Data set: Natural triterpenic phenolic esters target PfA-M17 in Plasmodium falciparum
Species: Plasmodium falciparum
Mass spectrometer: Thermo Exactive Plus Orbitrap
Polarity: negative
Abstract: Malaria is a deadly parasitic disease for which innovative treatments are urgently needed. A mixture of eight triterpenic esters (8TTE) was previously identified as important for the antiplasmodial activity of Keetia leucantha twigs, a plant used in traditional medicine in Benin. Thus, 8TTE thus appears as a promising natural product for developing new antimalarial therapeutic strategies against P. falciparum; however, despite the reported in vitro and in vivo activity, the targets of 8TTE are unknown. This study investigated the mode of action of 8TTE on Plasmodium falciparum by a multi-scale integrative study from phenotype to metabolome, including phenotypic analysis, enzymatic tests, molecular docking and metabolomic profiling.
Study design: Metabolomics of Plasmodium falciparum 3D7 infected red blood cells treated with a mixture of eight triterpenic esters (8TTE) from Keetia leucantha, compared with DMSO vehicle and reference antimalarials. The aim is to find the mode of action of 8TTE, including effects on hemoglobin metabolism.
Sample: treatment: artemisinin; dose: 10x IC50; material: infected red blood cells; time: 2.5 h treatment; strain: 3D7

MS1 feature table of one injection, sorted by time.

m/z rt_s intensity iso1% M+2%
461.286 985 1.2e6 24 -
431.275 986 1.4e6 24 -
282.147 986 4.6e6 13 31
350.218 986 8.8e5 - -
501.334 986 7.1e5 27 -
401.265 986 5.0e5 22 -
270.243 987 1.9e6 17 -
345.275 988 7.3e5 19 -
285.254 989 6.1e5 - -
315.228 989 5.2e5 - -
447.307 990 1.5e6 25 4
387.286 990 1.0e6 22 -
263.153 990 9.5e5 15 36
763.361 991 7.0e5 41 9
628.647 991 1.6e6 67 -
302.160 992 6.5e5 15 -
296.222 992 6.3e5 17 -
314.197 994 2.1e6 17 -
295.142 994 5.3e5 14 -
259.166 994 2.1e6 13 -
279.207 995 5.2e5 18 -
892.403 998 2.0e6 48 14
344.243 998 5.7e5 18 -
286.202 998 7.8e5 16 -
266.175 999 5.6e5 16 -
440.312 1002 5.3e5 28 -
459.307 1002 2.3e6 26 -
278.175 1002 1.0e6 17 -
528.437 1003 8.9e5 29 -
425.265 1003 7.2e5 26 -
547.431 1004 3.1e6 33 6
513.389 1004 7.4e5 30 -
432.180 1005 1.3e6 20 4
302.196 1005 1.1e6 15 -
405.281 1005 5.9e5 14 -
272.186 1005 1.2e6 18 -
457.291 1005 6.2e5 25 -
289.165 1006 1.5e6 16 -
545.416 1006 7.8e5 33 -
343.259 1008 3.5e6 21 2
294.111 1010 5.6e5 14 32
335.210 1012 1.2e6 16 33
260.186 1012 8.1e5 15 -
299.234 1012 7.3e5 - -
559.395 1012 7.2e5 33 -
250.180 1012 6.8e5 18 -
533.416 1012 6.1e5 30 -
261.134 1013 3.5e6 15 -
299.270 1013 2.0e6 - -
586.478 1013 6.0e5 34 -
359.290 1013 5.1e6 21 2
600.494 1014 1.5e6 33 8
362.271 1014 7.3e5 17 21
300.261 1014 5.5e5 - -
601.514 1016 2.4e6 38 8
284.186 1016 2.3e6 16 -
286.165 1016 2.0e6 16 -
527.405 1016 5.4e5 28 -
445.363 1017 7.8e5 31 -
459.379 1018 4.9e6 27 4
300.245 1018 8.9e5 18 -
314.269 1018 6.3e5 23 -
544.432 1018 8.3e5 32 5
300.262 1018 6.7e5 - -
330.228 1018 6.2e5 18 -
270.207 1019 1.2e6 18 -
301.176 1019 6.1e5 16 -
303.191 1019 6.8e5 17 -
529.421 1022 3.3e6 31 5
387.285 1023 1.9e6 21 2
515.405 1023 5.0e5 34 -
258.134 1023 4.8e6 13 1
397.306 1023 3.2e6 25 2
284.259 1023 9.2e5 21 -
316.212 1024 2.6e6 18 -
264.137 1024 1.5e6 14 33
487.301 1024 1.1e6 23 -
388.270 1024 6.2e5 25 -
499.410 1025 5.1e6 29 5
252.196 1025 9.1e5 18 -
493.364 1026 1.3e6 29 6
423.322 1026 1.0e6 27 -
262.165 1026 5.3e5 15 -
457.327 1027 6.8e5 30 -
513.389 1028 3.5e6 31 5
332.260 1029 2.0e6 18 -
443.348 1029 1.9e6 26 3
531.400 1029 7.8e5 30 -
318.191 1029 6.9e5 19 10
344.243 1032 5.3e5 - -
483.416 1032 1.1e6 32 4
492.380 1032 5.7e5 33 -
497.395 1033 1.4e6 33 5
369.275 1033 5.4e5 21 -
300.217 1034 7.8e5 18 -
302.160 1035 1.4e6 15 -
256.155 1036 3.2e6 15 -
290.160 1036 5.3e5 15 -
412.269 1036 5.0e5 25 -
289.212 1038 5.2e5 - -
425.301 1038 1.7e6 26 3
420.286 1038 9.8e5 24 -
441.296 1039 4.2e6 24 4
427.280 1039 1.2e6 23 -
371.254 1039 1.2e6 21 -
529.012 1039 1.1e6 23 -
425.265 1039 3.1e6 26 3
459.307 1039 1.6e6 25 4
552.437 1040 2.0e6 34 5
512.369 1040 1.4e6 27 4
339.301 1040 6.9e5 - -
399.322 1040 3.7e6 24 2
545.343 1040 3.3e6 30 6
401.337 1040 1.5e6 24 -
627.639 1040 1.0e6 72 -
375.277 1040 8.5e5 23 35
260.150 1042 1.6e6 13 -
260.186 1042 6.0e5 16 -
332.207 1042 2.7e6 19 -
422.302 1042 1.3e6 22 -
368.184 1042 9.7e5 18 31
491.312 1042 5.9e5 48 -
392.228 1042 5.4e5 20 -
338.197 1044 1.9e6 19 -
278.175 1045 2.1e6 17 -
353.280 1045 4.0e6 21 2
383.291 1046 8.3e5 24 -
345.275 1046 7.6e5 - -
296.186 1046 1.7e6 17 -
314.197 1048 3.0e6 17 -
284.259 1048 1.4e6 19 -
428.312 1049 9.8e5 24 -
266.212 1049 8.6e5 - -
350.920 1050 2.6e6 3 -
429.369 1051 1.6e6 23 -
485.431 1051 1.1e6 30 -
457.400 1051 7.8e5 28 -
356.207 1051 7.7e5 19 -
274.202 1051 4.8e6 15 -
332.261 1051 3.0e6 17 3
385.306 1051 2.0e6 22 -
331.264 1051 7.0e5 14 75
355.223 1051 6.1e5 22 -
302.233 1051 5.1e5 - -
499.411 1052 4.3e6 32 5
284.186 1052 4.1e6 16 -
310.238 1052 5.7e5 - -
316.212 1053 3.6e6 18 -
294.243 1053 5.1e5 15 -
258.170 1055 2.5e6 15 -
282.243 1055 2.0e6 18 -
270.207 1055 1.7e6 16 -
351.264 1055 2.0e6 21 -
253.155 1056 9.0e5 14 -
458.275 1057 6.9e5 24 -
304.176 1057 5.7e5 14 -
516.389 1058 8.1e5 32 -
292.176 1058 2.9e6 15 -
543.400 1058 1.8e6 33 5
529.421 1058 1.2e6 28 -
547.432 1058 8.8e5 30 -
278.116 1058 8.4e5 14 36
406.278 1058 7.7e5 14 -
545.416 1058 6.3e5 32 -
459.380 1058 5.7e5 27 -
362.271 1058 5.1e5 16 20
601.515 1059 8.8e5 35 -
358.259 1059 6.5e5 18 -
527.405 1061 3.3e6 30 5
459.307 1061 1.5e6 25 -
441.333 1061 1.3e6 28 -
566.452 1061 7.5e5 - -
452.313 1061 5.3e5 - -
457.327 1062 2.3e6 26 4
439.281 1062 1.5e6 29 -
522.353 1062 8.4e5 27 -
471.342 1062 8.1e5 25 -
454.326 1062 6.5e5 28 -
636.494 1062 5.7e5 41 -
485.322 1062 5.4e5 - -
469.327 1062 9.2e5 - -
580.432 1062 8.9e5 37 -
425.301 1062 7.6e5 22 -
467.311 1062 6.6e5 28 13
473.322 1063 4.2e6 25 3
286.165 1063 1.2e6 - -
331.172 1063 1.2e6 10 -
436.317 1063 9.4e5 25 -
513.353 1063 8.9e5 25 -
470.322 1063 8.4e5 32 -
386.254 1063 8.2e5 20 -
372.902 1063 6.0e5 - -
402.249 1063 5.5e5 22 -
385.270 1063 3.1e6 20 -
288.162 1063 3.0e6 - -
306.191 1063 2.6e6 - -
475.278 1063 2.3e6 24 3
423.286 1063 2.1e6 22 -
308.147 1063 1.5e6 17 -
424.090 1063 1.2e6 15 -
526.385 1063 1.1e6 30 -
515.332 1063 9.4e5 32 -
262.121 1063 8.9e5 14 38
400.233 1063 8.6e5 21 -
344.243 1063 7.5e5 21 -
287.165 1063 7.2e5 - -
434.302 1063 6.4e5 24 -
413.350 1063 5.8e5 - -
540.364 1063 5.3e5 31 -
300.217 1064 1.3e6 17 -
525.353 1064 1.2e6 25 12
564.437 1064 5.9e5 36 -
332.169 1065 3.1e6 - -
441.296 1065 1.3e6 27 -
495.307 1065 6.2e5 28 -
497.322 1065 5.7e5 27 38
456.343 1065 1.9e6 23 -
398.310 1065 6.0e5 - -
268.155 1066 8.6e5 14 -
491.312 1066 8.4e5 28 -
368.243 1066 6.1e5 21 -
481.327 1067 5.2e5 29 -
308.126 1067 4.4e6 14 32
271.155 1067 1.7e6 17 -
260.150 1067 1.5e6 12 -
559.359 1067 6.6e5 28 -
483.307 1067 6.6e5 23 -
502.349 1068 1.5e6 28 -
264.160 1068 1.0e6 18 -
324.181 1068 9.8e5 18 -
432.259 1068 8.3e5 22 -
468.343 1068 7.0e5 33 -
446.239 1068 5.5e5 25 -
458.359 1068 7.0e5 28 -
286.201 1069 2.5e6 18 -
270.134 1069 1.1e6 13 -
510.390 1069 6.2e5 28 -
282.207 1071 1.0e6 16 -
486.270 1071 6.8e5 24 -
353.280 1071 2.9e6 22 -
571.359 1071 1.6e6 28 -
280.191 1071 5.6e5 - -
488.286 1071 5.1e5 - -
597.411 1072 9.6e5 34 -
411.322 1072 5.1e5 26 -
343.259 1073 2.8e6 20 -
282.243 1073 1.2e6 19 -
255.123 1073 2.1e6 15 -
573.410 1073 1.9e6 31 6
533.416 1074 1.4e6 32 -
599.463 1074 9.1e5 26 -
406.278 1074 9.1e5 - -
547.431 1074 8.3e5 31 -
362.271 1074 8.2e5 16 -
459.379 1074 5.5e5 - -
601.514 1075 8.6e5 44 -
541.348 1076 1.9e6 31 -
509.431 1076 1.1e6 25 -
475.301 1076 9.0e5 26 -
584.499 1076 7.0e5 34 -
254.175 1076 6.0e5 - -
517.421 1076 5.2e6 30 4
511.410 1076 3.6e6 31 -
284.250 1076 3.0e6 - -
557.415 1076 2.8e6 35 7
585.519 1076 2.5e6 38 9
543.400 1076 1.9e6 34 -
529.421 1076 1.6e6 32 -
289.164 1076 1.3e6 - -
301.212 1076 1.2e6 19 -
444.388 1076 1.0e6 15 -
499.447 1076 7.4e5 28 -
583.468 1076 6.4e5 - -
266.175 1077 5.0e6 16 -
515.296 1077 1.6e6 - -
526.457 1077 1.2e6 29 -
320.235 1077 8.1e5 - -
489.317 1077 7.1e5 32 -
532.440 1077 6.6e5 - -
460.363 1077 6.3e5 39 -
496.400 1077 5.2e5 31 -
598.478 1077 4.9e5 - -
591.506 1077 8.1e5 47 -
487.301 1077 7.9e5 26 -
353.048 1077 7.4e5 - -
326.233 1077 5.2e5 - -
485.286 1078 4.7e6 24 4
390.283 1078 2.1e6 19 -
514.410 1078 1.8e6 30 -
344.280 1078 1.6e6 - -
344.207 1078 9.3e5 20 -
555.436 1078 9.1e5 26 -
483.306 1078 9.1e5 31 -
568.504 1078 8.3e5 35 -
285.253 1078 6.5e5 - -
545.452 1078 5.0e5 - -
527.405 1078 5.1e6 32 5
443.384 1078 3.9e6 - -
497.431 1078 3.7e6 34 4
289.212 1078 3.5e6 15 -
514.457 1078 2.9e6 32 5
531.436 1078 2.0e6 - -
282.171 1078 1.5e6 14 -
384.238 1078 1.5e6 20 -
366.261 1078 1.3e6 - -
469.291 1078 1.3e6 - -
285.257 1078 1.1e6 - -
389.287 1078 1.0e6 20 41
528.436 1078 8.9e5 31 -
499.411 1078 8.1e5 33 -
360.238 1078 7.0e5 20 -
458.348 1078 6.5e5 30 -
486.317 1078 5.9e5 - -
348.163 1078 5.8e5 - -
482.204 1078 5.5e5 - -
380.246 1078 5.1e5 - -
542.452 1079 2.6e6 36 5
399.358 1079 1.5e6 24 -
653.557 1079 1.2e6 47 -
500.333 1079 7.9e5 27 -
302.160 1079 6.3e5 - -
252.196 1079 5.6e5 - -
501.317 1080 7.6e5 25 -
340.248 1080 6.6e5 - -
317.207 1081 4.9e6 18 -
485.322 1081 3.3e6 28 -
466.291 1081 3.0e6 23 -
527.441 1081 2.9e6 29 -
543.436 1081 1.8e6 30 -
511.338 1081 1.1e6 30 -
453.441 1081 6.7e5 30 -
499.338 1081 5.4e5 - -
469.363 1081 5.3e5 26 -
257.186 1081 2.1e6 15 -
318.191 1081 1.2e6 18 -
278.152 1081 5.9e5 - -
524.405 1081 5.2e5 - -
312.181 1082 4.6e6 17 -
553.457 1082 2.8e6 34 6
485.358 1082 1.8e6 26 -
288.173 1082 7.0e5 - -
268.191 1082 4.7e6 16 -
328.212 1082 3.4e6 21 -
356.243 1082 2.9e6 21 -
466.327 1082 1.9e6 25 -
508.411 1082 1.6e6 33 -
511.374 1082 1.0e6 29 -
447.297 1083 9.0e5 22 -
492.416 1083 8.2e5 28 -
523.374 1083 6.3e5 - -
601.442 1083 5.4e5 43 -
316.212 1083 4.6e6 17 -
565.457 1083 2.1e6 31 -
264.136 1083 1.4e6 13 30
457.327 1083 1.2e6 25 -
582.411 1083 7.3e5 31 -
452.312 1083 6.4e5 - -
388.269 1083 5.7e5 24 -
368.243 1083 5.3e5 - -
275.186 1084 6.0e5 - -
395.290 1085 2.7e6 21 -
284.150 1085 7.1e5 - -
331.223 1085 5.5e5 - -
495.343 1085 3.1e6 29 -
439.317 1086 2.7e6 27 -
434.302 1086 1.7e6 23 -
301.176 1086 7.2e5 - -
585.411 1086 5.1e5 33 -
469.290 1086 2.0e6 25 -
527.369 1086 1.5e6 31 -
310.165 1086 1.0e6 23 -
483.306 1086 9.6e5 31 -
331.172 1086 7.4e5 - -
522.353 1086 6.1e5 34 -
456.343 1086 5.0e5 - -
525.353 1087 3.2e6 31 5
258.134 1087 2.6e6 - -
459.306 1087 8.5e5 - -
497.322 1087 6.9e5 26 -
556.358 1087 6.2e5 32 -
475.278 1087 4.3e6 27 4
308.147 1087 1.7e6 18 -
262.121 1087 1.0e6 16 33
465.295 1087 8.9e5 23 -
386.254 1087 6.6e5 27 -
324.121 1087 6.2e5 - -
541.367 1087 5.5e5 - -
499.301 1088 2.4e6 29 -
400.233 1088 7.0e5 22 -
539.333 1088 6.9e5 31 -
413.354 1088 6.4e5 - -
538.348 1088 5.4e5 41 -
409.306 1088 5.4e5 32 -
253.191 1089 1.5e6 17 -
424.090 1089 1.4e6 15 -
485.286 1089 6.2e5 32 -
467.311 1089 5.0e6 26 3
473.322 1089 3.1e6 26 4
300.181 1089 2.8e6 19 -
540.364 1089 1.8e6 - -
